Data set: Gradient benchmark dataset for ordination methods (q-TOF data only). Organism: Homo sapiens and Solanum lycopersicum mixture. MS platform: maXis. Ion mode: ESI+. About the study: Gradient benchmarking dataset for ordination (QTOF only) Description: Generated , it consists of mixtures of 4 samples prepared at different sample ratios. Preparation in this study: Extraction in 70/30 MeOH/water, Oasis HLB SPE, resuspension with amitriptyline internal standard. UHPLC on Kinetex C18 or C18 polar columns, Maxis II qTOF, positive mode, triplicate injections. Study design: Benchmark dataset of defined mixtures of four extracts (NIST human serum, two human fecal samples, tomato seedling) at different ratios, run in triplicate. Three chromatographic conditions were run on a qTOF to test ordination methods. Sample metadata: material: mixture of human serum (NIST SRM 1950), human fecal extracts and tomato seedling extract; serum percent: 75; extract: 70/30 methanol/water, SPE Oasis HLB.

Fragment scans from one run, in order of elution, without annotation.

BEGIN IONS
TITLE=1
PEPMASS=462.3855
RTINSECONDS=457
137.0949 5
164.0812 6
165.0891 100
166.0915 13
189.0899 4
205.1193 11
444.3563 7
END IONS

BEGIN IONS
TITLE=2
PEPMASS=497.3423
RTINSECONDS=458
98.9835 32
104.1046 11
137.1305 3
155.0080 100
169.1204 3
173.0199 4
184.0715 15
229.0418 9
309.1721 3
324.1469 4
329.1786 4
355.2168 5
497.3496 8
END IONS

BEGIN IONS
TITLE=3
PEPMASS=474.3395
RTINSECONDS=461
134.0595 8
153.0375 5
160.0358 12
178.0470 47
179.0493 8
196.0584 100
197.0628 14
END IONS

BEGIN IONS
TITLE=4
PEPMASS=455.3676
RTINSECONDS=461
95.0835 59
133.0993 67
135.1146 80
165.0876 32
175.1044 33
175.1452 73
176.1494 51
178.0503 40
178.9590 37
187.1495 54
189.1589 100
199.1467 62
201.1625 81
219.1686 39
248.1622 37
283.2041 62
285.2189 39
325.2504 34
END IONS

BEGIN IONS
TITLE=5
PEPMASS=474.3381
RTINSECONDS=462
134.0575 11
153.0390 5
160.0377 13
178.0469 58
179.0528 6
196.0582 100
197.0609 8
END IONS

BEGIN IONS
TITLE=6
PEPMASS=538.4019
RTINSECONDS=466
104.1047 20
124.9963 8
141.1273 5
178.0205 5
184.0695 100
189.0395 5
190.1196 5
225.0381 5
238.9218 8
256.2658 5
282.2801 6
283.2609 15
313.0920 5
340.3176 33
341.3183 14
END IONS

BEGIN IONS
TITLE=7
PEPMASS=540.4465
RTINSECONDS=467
85.0838 5
102.0883 11
104.1051 10
123.1131 9
128.1044 5
184.0701 48
195.0610 5
215.0421 5
256.2636 5
283.2598 41
284.2763 7
311.2915 13
340.3180 100
341.3134 17
341.3499 7
342.3125 5
366.3339 5
END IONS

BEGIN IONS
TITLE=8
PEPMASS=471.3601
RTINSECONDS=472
100.0743 11
104.0480 10
137.0625 8
151.0713 7
171.1512 11
174.0599 8
178.0465 15
196.0574 17
213.0412 8
213.0859 19
214.0887 10
225.0887 8
321.2724 100
322.2767 20
377.2274 13
END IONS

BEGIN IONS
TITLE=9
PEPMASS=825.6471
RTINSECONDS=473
321.2758 4
376.3154 6
377.2606 7
469.3231 4
470.3306 11
471.3381 100
472.3416 30
473.3413 4
END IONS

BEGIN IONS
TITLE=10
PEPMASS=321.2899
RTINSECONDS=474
81.0679 30
91.0522 62
93.0672 59
95.0479 23
95.0832 100
96.0870 14
105.0671 50
107.0827 38
109.0987 48
113.0558 24
117.0685 13
119.0830 42
121.0982 27
131.0841 31
133.0989 26
135.1135 22
145.0985 19
147.1138 14
END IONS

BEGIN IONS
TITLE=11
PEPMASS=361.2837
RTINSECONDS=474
96.0858 27
97.0634 26
98.9727 100
109.0974 26
116.9830 96
121.0989 27
131.0593 29
133.0138 53
134.9920 39
153.0056 37
189.1209 31
198.1228 47
215.0942 26
335.2215 45
359.2226 31
END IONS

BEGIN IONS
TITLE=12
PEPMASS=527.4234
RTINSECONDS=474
95.0846 7
98.9731 12
109.0996 5
116.9827 9
134.9945 8
184.0701 4
189.1185 100
190.1181 4
198.1249 77
199.1227 4
214.0448 5
321.2750 8
335.2156 7
358.2584 43
358.7590 19
359.2625 5
377.2315 39
378.2354 8
END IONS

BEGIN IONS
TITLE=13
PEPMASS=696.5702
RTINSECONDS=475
189.1196 14
198.1250 28
358.2586 76
358.7599 33
359.2619 8
361.2664 100
362.2707 8
377.2320 7
END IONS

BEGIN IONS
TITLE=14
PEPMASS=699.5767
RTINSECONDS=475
189.1190 5
198.1246 11
358.2585 25
358.7608 14
359.2616 5
361.2665 100
362.2698 23
377.2322 3
END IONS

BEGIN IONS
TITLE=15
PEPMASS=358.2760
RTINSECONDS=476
95.0827 29
98.9732 100
107.0851 10
109.0962 16
116.9830 26
119.0842 9
121.0991 15
134.9944 30
149.1275 8
153.0032 10
163.1430 8
168.1156 11
177.1181 9
189.1174 35
198.1226 25
335.2216 9
338.2715 9
353.2340 8
END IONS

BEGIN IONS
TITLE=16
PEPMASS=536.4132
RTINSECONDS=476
95.0822 26
98.9726 17
109.0989 17
134.9918 22
135.1124 22
169.0126 23
184.0719 21
187.0224 26
189.1196 100
195.0629 18
198.1252 61
241.0333 30
321.2720 41
358.2600 21
377.2332 39
393.2039 46
395.2029 34
396.2148 20
END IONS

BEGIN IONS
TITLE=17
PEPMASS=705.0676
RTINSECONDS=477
189.1195 38
198.1239 40
263.2345 8
303.2649 8
321.2759 33
358.2582 100
358.7614 44
359.2615 11
361.2652 27
362.2733 17
363.2726 19
367.2769 40
368.2809 10
377.2310 28
393.2073 25
395.2042 30
396.2130 11
397.2033 13
END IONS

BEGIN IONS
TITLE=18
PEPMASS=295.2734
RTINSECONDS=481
95.0475 72
107.0854 11
113.0574 100
114.0600 7
133.9705 6
END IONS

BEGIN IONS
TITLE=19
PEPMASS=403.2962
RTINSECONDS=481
95.0817 5
115.9601 4
121.9502 5
133.9721 8
135.9665 6
149.9844 5
150.0654 5
151.0731 100
152.0810 11
167.9953 6
178.0894 5
189.1231 5
191.1035 21
205.1119 6
270.9220 4
271.9631 6
373.1866 6
373.9662 5
END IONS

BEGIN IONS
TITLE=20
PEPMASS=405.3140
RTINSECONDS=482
123.0772 5
150.0647 5
151.0731 100
152.0773 11
177.0880 4
191.1045 20
END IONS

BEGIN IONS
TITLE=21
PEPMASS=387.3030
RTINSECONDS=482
149.0930 7
151.0723 34
175.1095 9
176.0834 9
177.0922 11
189.1286 8
191.1039 100
192.1108 10
193.1092 8
205.0922 6
205.1213 22
343.2568 6
END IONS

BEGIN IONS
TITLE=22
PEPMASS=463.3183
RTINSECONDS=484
149.0923 10
151.0821 6
165.0887 100
166.0934 10
178.0413 6
183.0427 5
185.0027 5
189.0031 14
194.9948 5
203.0110 5
205.0163 12
279.0684 6
309.1299 6
311.1238 7
312.1450 5
403.2798 6
427.3697 5
461.2138 8
END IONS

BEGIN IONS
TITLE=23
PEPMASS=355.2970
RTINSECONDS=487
81.0683 50
91.0524 35
93.0680 38
95.0832 100
107.0834 68
109.0985 100
119.0820 39
121.0981 46
133.0994 74
135.1142 50
137.1299 39
147.1149 47
149.1311 38
161.1294 47
163.1451 44
175.1477 55
245.2231 82
263.2335 88
END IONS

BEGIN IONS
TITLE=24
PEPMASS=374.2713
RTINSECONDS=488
95.0853 4
107.0839 4
109.1010 4
119.0822 3
130.9997 16
133.0998 3
149.0102 16
167.0216 16
263.2314 4
319.1910 19
320.1912 5
337.2001 100
338.2033 17
355.2096 9
END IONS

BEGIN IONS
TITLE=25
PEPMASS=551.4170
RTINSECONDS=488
81.0667 6
95.0829 8
130.9996 19
149.0090 20
163.1463 6
167.0215 19
197.1158 21
243.1429 5
263.2342 13
319.1933 16
320.1963 5
337.2013 100
337.2742 12
338.2029 22
355.2133 15
374.2540 11
374.7534 10
393.2238 6
END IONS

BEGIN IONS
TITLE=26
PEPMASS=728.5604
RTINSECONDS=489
197.1170 10
243.1396 4
263.2325 3
319.1914 4
337.1999 17
337.2699 5
338.2080 4
374.2546 41
374.7548 19
375.2534 10
377.2620 100
378.2657 10
393.2259 6
END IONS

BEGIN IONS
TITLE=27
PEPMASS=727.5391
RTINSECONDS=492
375.2456 100
376.2489 24
377.2607 12
END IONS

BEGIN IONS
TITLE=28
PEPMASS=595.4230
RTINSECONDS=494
317.1760 100
318.1814 18
335.1854 100
336.1901 23
END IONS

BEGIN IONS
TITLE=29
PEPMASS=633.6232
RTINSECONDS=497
81.0681 29
95.0835 100
96.0841 15
97.0996 40
109.0985 86
111.1142 47
123.1137 78
124.1194 17
125.1315 19
137.1308 33
151.1456 27
207.2092 14
263.2699 49
264.2765 20
281.2815 61
282.2855 16
299.2912 31
300.2967 12
END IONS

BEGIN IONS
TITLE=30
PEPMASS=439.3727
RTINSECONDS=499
95.0833 33
107.0845 24
109.1009 17
119.0828 21
121.0989 36
133.1007 22
135.1121 18
147.1152 37
163.1448 18
167.1063 17
189.1607 89
191.1772 37
201.1597 18
203.1772 100
204.1791 19
205.1903 24
231.2095 20
349.2000 15
END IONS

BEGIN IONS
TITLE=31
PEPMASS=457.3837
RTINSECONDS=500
95.0845 13
107.0829 9
119.0830 9
121.0967 10
123.1154 11
133.1007 15
147.1167 13
161.1302 17
175.1439 12
177.1601 13
189.1604 44
191.1769 93
203.1769 100
204.1807 19
205.1930 13
221.1877 9
231.2098 10
249.1824 15
END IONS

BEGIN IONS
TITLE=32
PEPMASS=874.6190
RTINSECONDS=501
126.0201 6
135.1174 4
163.1432 4
203.1820 3
208.0646 4
302.1360 5
321.2562 4
339.2671 15
354.1715 4
357.2747 7
464.2785 100
465.2833 26
466.2845 11
820.5382 3
END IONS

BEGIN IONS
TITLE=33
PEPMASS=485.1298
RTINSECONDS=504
114.0907 87
164.9448 41
180.9578 37
185.1624 87
187.0384 38
201.1548 35
223.0614 100
225.0449 49
226.0398 47
227.0326 41
281.0369 35
299.0660 37
300.0590 46
301.0550 97
302.0530 68
303.0567 64
328.2245 40
356.3275 86
END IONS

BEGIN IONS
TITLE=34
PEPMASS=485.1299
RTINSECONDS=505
104.1101 22
114.0879 77
144.1024 24
190.9967 36
207.0290 33
223.0603 54
225.0448 59
227.0361 100
229.0169 22
237.0315 22
283.0432 31
285.0380 22
287.0033 40
300.0586 35
301.0583 93
302.0600 49
356.3254 71
483.3369 34
END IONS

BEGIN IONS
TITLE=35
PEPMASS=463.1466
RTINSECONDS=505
165.0876 7
167.0533 8
203.1036 8
207.0291 9
223.0621 45
224.0622 9
225.0409 100
226.0412 17
227.0342 9
281.0496 13
282.0498 5
283.0277 11
285.0082 15
297.0790 4
299.0592 99
300.0584 24
301.0583 16
355.0670 8
END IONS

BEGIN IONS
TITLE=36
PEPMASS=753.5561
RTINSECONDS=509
375.2469 98
376.2502 17
377.2570 4
401.2631 100
402.2649 25
403.2775 7
END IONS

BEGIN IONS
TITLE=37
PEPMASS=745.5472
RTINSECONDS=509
125.0193 4
375.2486 100
376.2538 20
377.2526 4
393.2574 84
394.2605 24
END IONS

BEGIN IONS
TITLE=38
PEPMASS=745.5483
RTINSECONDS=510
375.2469 100
376.2511 23
393.2582 98
394.2618 20
395.2625 3
END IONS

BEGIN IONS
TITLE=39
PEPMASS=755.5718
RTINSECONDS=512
375.2472 100
376.2501 22
401.2648 8
403.2780 61
404.2836 16
END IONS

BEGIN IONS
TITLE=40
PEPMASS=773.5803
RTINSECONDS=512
333.2362 4
393.2589 100
394.2617 28
401.2620 7
403.2779 62
404.2836 21
END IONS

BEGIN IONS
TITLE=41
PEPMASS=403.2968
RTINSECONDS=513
115.9632 80
116.9701 38
117.9572 22
121.9521 26
126.9667 25
133.9720 59
135.9664 100
148.9592 36
149.9840 22
150.9571 29
175.1444 21
179.9671 26
242.9350 26
247.9336 36
309.9437 29
331.9522 24
375.9606 22
401.2523 31
END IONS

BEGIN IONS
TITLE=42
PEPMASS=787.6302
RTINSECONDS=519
184.0697 6
401.2637 57
402.2662 50
403.2701 14
405.2952 100
406.2982 27
407.3009 5
433.2883 12
END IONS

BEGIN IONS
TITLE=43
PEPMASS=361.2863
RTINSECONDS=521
91.0522 15
93.0673 22
95.0475 100
95.0836 18
105.0674 21
107.0478 47
107.0834 12
117.0677 9
119.0830 14
121.0629 15
121.0994 9
131.0845 18
135.0791 9
143.0844 9
145.1011 9
147.0784 8
171.1143 8
205.1546 8
END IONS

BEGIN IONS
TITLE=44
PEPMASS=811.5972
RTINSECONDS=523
184.0699 5
401.2627 36
401.3077 3
402.2632 5
431.3114 4
433.2897 100
434.2913 30
435.2918 5
437.1823 6
437.3282 5
END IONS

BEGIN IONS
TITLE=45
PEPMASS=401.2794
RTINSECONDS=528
93.0671 13
95.0503 20
95.0842 9
107.0865 7
113.0574 100
114.0602 9
119.9533 8
121.0990 9
125.0188 31
133.1006 10
139.0742 8
177.0064 12
199.1447 8
299.2336 10
333.2045 12
341.2422 19
375.2165 16
376.2190 10
END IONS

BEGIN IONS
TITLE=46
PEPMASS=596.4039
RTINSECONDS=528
113.0582 51
121.0990 17
173.0069 18
183.0308 18
187.0227 21
193.0523 19
209.0461 17
235.0629 23
301.2514 100
302.2527 23
319.2618 23
333.1706 78
334.1751 30
335.1674 34
373.1811 42
375.1777 16
435.2018 34
437.2014 16
END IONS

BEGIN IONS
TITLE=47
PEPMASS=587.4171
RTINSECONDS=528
113.0577 28
177.0056 9
188.1130 10
197.1126 10
209.1186 99
218.1231 96
219.0156 16
227.1303 8
319.2562 8
333.2073 14
357.2084 28
361.2014 14
375.2176 100
376.2248 17
398.2578 30
398.7581 16
399.2177 23
417.2285 20
END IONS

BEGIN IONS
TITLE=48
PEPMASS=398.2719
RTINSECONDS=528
93.0692 11
95.0468 24
98.9718 16
113.0580 100
116.9830 16
121.0977 10
125.0195 20
134.9929 11
158.9973 10
177.0054 17
197.1198 10
209.1176 26
218.1217 12
333.2060 35
357.2057 36
361.2028 13
375.2180 80
376.2232 20
END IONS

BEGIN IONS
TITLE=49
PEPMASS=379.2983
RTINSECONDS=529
91.0527 8
93.0687 9
95.0475 50
95.0841 10
105.0682 9
107.0477 9
107.0840 11
113.0581 100
117.0687 8
119.0841 10
121.0991 14
131.0840 10
133.0997 8
135.1154 14
136.0379 7
145.0996 10
147.1149 7
219.2085 8
END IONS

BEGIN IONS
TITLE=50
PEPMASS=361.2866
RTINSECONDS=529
93.0697 13
95.0481 100
95.0850 24
105.0687 23
107.0469 27
117.0674 19
119.0818 15
121.0637 15
131.0834 24
135.0785 19
135.1134 13
143.0847 10
147.1151 11
157.0985 10
159.1180 11
201.1678 11
205.1581 11
301.2498 10
END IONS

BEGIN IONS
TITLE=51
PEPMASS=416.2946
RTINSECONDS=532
95.0831 14
108.0429 14
109.1012 10
134.0226 13
136.0380 100
152.0329 45
154.0472 25
180.0259 17
204.0644 18
218.0793 23
220.0966 10
222.0770 10
232.0952 14
236.0904 12
246.1091 15
250.1092 14
264.1212 11
331.2151 25
END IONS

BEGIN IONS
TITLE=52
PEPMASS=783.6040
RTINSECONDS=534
401.2638 100
402.2669 32
403.2690 6
405.2946 47
406.3020 6
END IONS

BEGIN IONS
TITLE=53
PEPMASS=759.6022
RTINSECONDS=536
377.2641 100
378.2662 26
402.2672 3
405.2946 75
406.2979 20
END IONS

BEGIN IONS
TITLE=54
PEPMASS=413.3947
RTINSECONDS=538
119.0817 4
149.0952 100
150.0966 12
175.1107 20
189.1242 78
190.1303 10
203.1415 10
204.1540 4
END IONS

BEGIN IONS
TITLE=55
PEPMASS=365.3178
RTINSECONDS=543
81.0687 36
91.0534 66
93.0671 65
95.0834 95
96.0887 14
105.0683 68
107.0848 75
109.0998 64
119.0836 42
121.1003 100
123.1140 37
133.0993 63
135.1158 84
147.1155 61
149.1322 27
161.1308 38
175.1460 32
287.2780 20
END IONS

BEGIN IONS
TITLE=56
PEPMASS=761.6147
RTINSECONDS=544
377.2645 19
378.2667 5
379.2795 44
380.2834 10
405.2957 100
406.2989 24
END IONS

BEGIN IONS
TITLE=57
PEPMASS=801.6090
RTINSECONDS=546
123.1120 6
154.0473 6
337.2033 5
348.1817 7
349.1690 7
359.2621 8
362.1165 6
387.1369 6
401.2605 10
402.2720 11
405.2979 39
406.2998 8
411.1968 10
413.1936 9
417.2511 6
419.2746 100
420.2762 29
437.1448 5
END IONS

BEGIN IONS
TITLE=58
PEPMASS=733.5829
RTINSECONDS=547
377.2641 100
378.2684 24
379.2788 21
380.2835 4
END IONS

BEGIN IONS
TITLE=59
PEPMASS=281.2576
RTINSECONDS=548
81.0684 23
91.0525 35
93.0684 47
95.0834 100
97.0651 19
97.0997 26
105.0683 65
107.0847 56
109.0998 80
119.0839 73
121.0993 37
123.1145 26
133.1007 58
135.1160 29
147.1161 49
161.1312 28
175.1465 31
245.2283 20
END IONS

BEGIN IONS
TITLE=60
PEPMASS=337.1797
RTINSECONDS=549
116.9837 19
130.9982 43
140.9830 42
142.9985 21
157.0123 31
161.0082 22
166.9997 19
169.0163 37
170.9955 29
174.9903 71
183.0323 26
185.0103 70
186.9887 20
187.0036 22
189.0038 100
190.9990 28
201.0037 23
203.0196 32
END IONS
